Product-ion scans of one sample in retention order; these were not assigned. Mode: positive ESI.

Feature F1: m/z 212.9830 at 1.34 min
- STRONG (>30%): 107.0001, 137.0022, 146.0061, 176.0070
- MEDIUM (5-30%): 97.9952, 98.9965, 108.0041, 116.0060, 135.0560, 138.0009, 147.0040, 175.1172, 197.0240, 211.0801

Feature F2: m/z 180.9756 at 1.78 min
- STRONG (>30%): 101.0042, 141.9585, 144.9875
- MEDIUM (5-30%): 63.0594, 95.9761, 102.0029, 103.0003, 114.9842, 124.0799, 137.9690, 140.0097, 140.9704, 140.9963, 162.9728

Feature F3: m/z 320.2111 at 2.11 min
- STRONG (>30%): 162.9740, 180.9852, 240.9875
- MEDIUM (5-30%): 163.0058, 164.9699, 167.9933, 208.0950, 208.8622, 230.9455, 242.0021, 242.9833, 258.9997, 307.1431, 313.3689

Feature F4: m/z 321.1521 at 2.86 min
- STRONG (>30%): 162.9726, 180.9827, 240.9894
- MEDIUM (5-30%): 61.0932, 77.0754, 132.9865, 163.9730, 168.7939, 184.1346, 222.1600, 304.1127, 313.0448, 319.1329, 319.2234

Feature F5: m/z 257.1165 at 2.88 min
- STRONG (>30%): 107.0012, 126.0428, 133.1035, 134.9542, 178.9458, 179.1015, 179.9598, 181.1223, 185.1014, 189.1673, 197.0601, 229.1335, 238.0728, 240.0987

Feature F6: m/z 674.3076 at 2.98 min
- STRONG (>30%): 166.0952, 324.1372, 349.2084, 656.3345, 657.3389, 658.3253, 672.3245, 672.3723
- MEDIUM (5-30%): 128.0719, 244.1123, 377.2255, 381.1951, 522.1334, 659.3199

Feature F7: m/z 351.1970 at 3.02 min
- STRONG (>30%): 317.1714, 349.1626, 349.1983
- MEDIUM (5-30%): 104.8710, 174.1284, 220.1505, 227.0426, 233.1195, 235.2054, 257.1365, 259.1536, 265.1438, 319.1745, 327.1337

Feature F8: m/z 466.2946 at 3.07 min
- STRONG (>30%): 412.2862, 413.2871, 430.2969
- MEDIUM (5-30%): 209.1350, 227.1438, 337.2530, 338.2577, 414.2908, 431.2979, 448.3063, 449.3096
- WEAK (<5%): 293.2312, 319.2427

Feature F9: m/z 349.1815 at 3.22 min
- STRONG (>30%): 131.0862, 173.0874, 207.0996, 303.1613, 347.1814
- MEDIUM (5-30%): 121.1031, 135.0787, 235.0653, 257.1298, 270.9141, 273.1223, 315.1932, 329.1654, 347.2904

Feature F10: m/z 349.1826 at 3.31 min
- STRONG (>30%): 303.1592, 347.1823
- MEDIUM (5-30%): 195.0980, 207.1011, 208.1067, 247.1284, 261.1498, 262.1512, 263.1243, 288.0874, 304.1587, 330.1790, 331.1867
- WEAK (<5%): 197.1302

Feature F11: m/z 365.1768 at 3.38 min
- STRONG (>30%): 207.0990
- MEDIUM (5-30%): 205.0834, 208.1022, 261.1462, 262.1490, 319.1528, 331.1881
- WEAK (<5%): 320.1541

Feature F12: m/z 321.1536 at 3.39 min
- STRONG (>30%): 162.9742, 240.9868
- MEDIUM (5-30%): 143.0895, 156.0632, 177.1241, 180.9846, 184.0074, 189.0357, 203.0612, 242.9837, 245.1157, 258.9987, 260.1358, 289.1383

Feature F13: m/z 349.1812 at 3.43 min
- STRONG (>30%): 207.1006, 217.1197, 247.1313, 263.1192, 331.1917, 332.1948, 347.1845
- MEDIUM (5-30%): 260.1362, 273.1477, 287.1588, 301.1404, 303.1590, 305.1693, 333.2039

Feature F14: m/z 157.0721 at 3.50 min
- STRONG (>30%): 97.9950, 107.0002, 116.0053, 137.0026
- MEDIUM (5-30%): 90.9824, 107.9982, 119.0104, 126.0405, 133.9796, 138.9993, 139.1049, 146.0061, 147.0077, 148.0052

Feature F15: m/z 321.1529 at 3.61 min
- STRONG (>30%): 162.9733, 240.9870
- MEDIUM (5-30%): 107.0855, 140.0407, 145.1045, 173.0975, 173.1315, 173.9757, 180.9847, 239.9905, 241.9890, 242.9767, 303.2324, 319.2206

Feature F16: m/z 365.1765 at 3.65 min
- STRONG (>30%): 195.1019, 205.0828, 207.0981, 289.1790, 319.1519, 363.2156
- MEDIUM (5-30%): 97.0672, 204.0924, 221.1152, 317.1360, 320.1507, 333.1994, 345.2387, 363.1733

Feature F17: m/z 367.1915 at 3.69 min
- STRONG (>30%): 207.0997, 289.1771, 319.1512, 333.2023, 365.1931
- MEDIUM (5-30%): 135.1179, 181.0844, 195.0995, 205.0857, 205.1208, 221.1152, 271.1640, 279.1230, 290.1017

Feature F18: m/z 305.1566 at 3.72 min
- STRONG (>30%): 218.1268
- MEDIUM (5-30%): 124.0465, 138.0694, 157.0669, 161.0526, 163.0414, 172.0961, 189.0987, 199.1524, 219.1322, 220.1088, 231.1358, 236.1307, 250.1121

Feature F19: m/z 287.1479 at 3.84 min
- STRONG (>30%): 105.0728, 118.0540, 141.0696, 147.1182, 161.0958, 167.0454, 179.1044, 201.1941, 225.0795, 226.1168, 245.0975, 247.1000, 249.0874, 285.2792

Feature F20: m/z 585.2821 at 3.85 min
- STRONG (>30%): 259.1304, 305.1733
- MEDIUM (5-30%): 133.0640, 178.0975, 179.0699, 218.1269, 219.0980, 219.1281, 260.1378, 287.1577, 288.1711, 303.1264, 306.1758, 321.1412

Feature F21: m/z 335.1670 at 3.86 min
- STRONG (>30%): 109.0343, 297.1936, 299.2097, 318.2173, 333.1626, 333.2018
- MEDIUM (5-30%): 105.0033, 131.0860, 133.0690, 159.0836, 159.1193, 190.7691, 197.9830, 255.2052

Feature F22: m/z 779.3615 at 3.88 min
- STRONG (>30%): 437.1934, 438.1968
- MEDIUM (5-30%): 207.1003, 365.1919
- WEAK (<5%): 437.3033

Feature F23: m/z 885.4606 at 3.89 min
- STRONG (>30%): 223.0626, 263.0950, 303.1259, 321.1359
- MEDIUM (5-30%): 241.0740, 281.1065, 282.1071, 304.1299, 322.1396, 339.1487, 487.2363, 527.2672, 567.2996, 586.3242

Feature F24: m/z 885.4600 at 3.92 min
- STRONG (>30%): 303.1275, 321.1378, 487.2355
- MEDIUM (5-30%): 183.0324, 223.0632, 234.0599, 241.0742, 285.1156, 304.1271, 322.1386, 323.1384, 339.1499, 488.2408, 586.3094

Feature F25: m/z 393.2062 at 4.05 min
- STRONG (>30%): 151.0371, 193.0846, 247.1302, 303.1195
- MEDIUM (5-30%): 137.0587, 231.1006, 264.1298, 285.1119, 287.1634, 304.1271, 305.1346, 357.2058, 375.2098, 391.2140

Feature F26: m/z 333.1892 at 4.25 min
- STRONG (>30%): 92.0570, 177.1295, 179.9625, 293.0295, 305.1407, 331.1862
- MEDIUM (5-30%): 133.0943, 136.9772, 190.8791, 197.9718, 227.1832, 275.8694, 286.1467, 293.2135

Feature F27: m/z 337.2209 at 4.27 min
- STRONG (>30%): 123.9889, 137.0610, 162.9805, 174.0021, 179.1083, 255.1735, 257.9749, 261.0695, 301.2132, 309.2414, 318.2351, 319.2267, 335.1811, 335.2197

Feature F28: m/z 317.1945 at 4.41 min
- STRONG (>30%): 157.1040, 162.9713, 240.9864, 277.2180, 315.2220
- MEDIUM (5-30%): 179.0414, 199.1493, 222.0763, 275.2003, 288.1572, 297.1870, 299.2042, 315.1575, 315.1869

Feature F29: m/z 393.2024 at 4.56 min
- STRONG (>30%): 233.1149, 251.1094, 291.1503, 299.1991, 317.2094
- MEDIUM (5-30%): 151.0349, 205.0885, 213.0909, 223.1246, 305.1406, 318.2098, 345.1712, 347.1839, 391.1957

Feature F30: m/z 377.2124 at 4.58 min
- STRONG (>30%): 235.1308, 290.1830, 359.2157
- MEDIUM (5-30%): 236.1337, 237.1398, 241.0057, 289.1743, 291.1877, 331.1875, 332.1922, 333.1733, 352.1852, 360.2272, 374.2653

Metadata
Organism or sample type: Cyanobacteria
MS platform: maXis
Preparation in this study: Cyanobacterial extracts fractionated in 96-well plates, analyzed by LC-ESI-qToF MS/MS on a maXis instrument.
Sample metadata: method: LC-ESI-qToF MS/MS, maXis
Project: Cyanobacteria
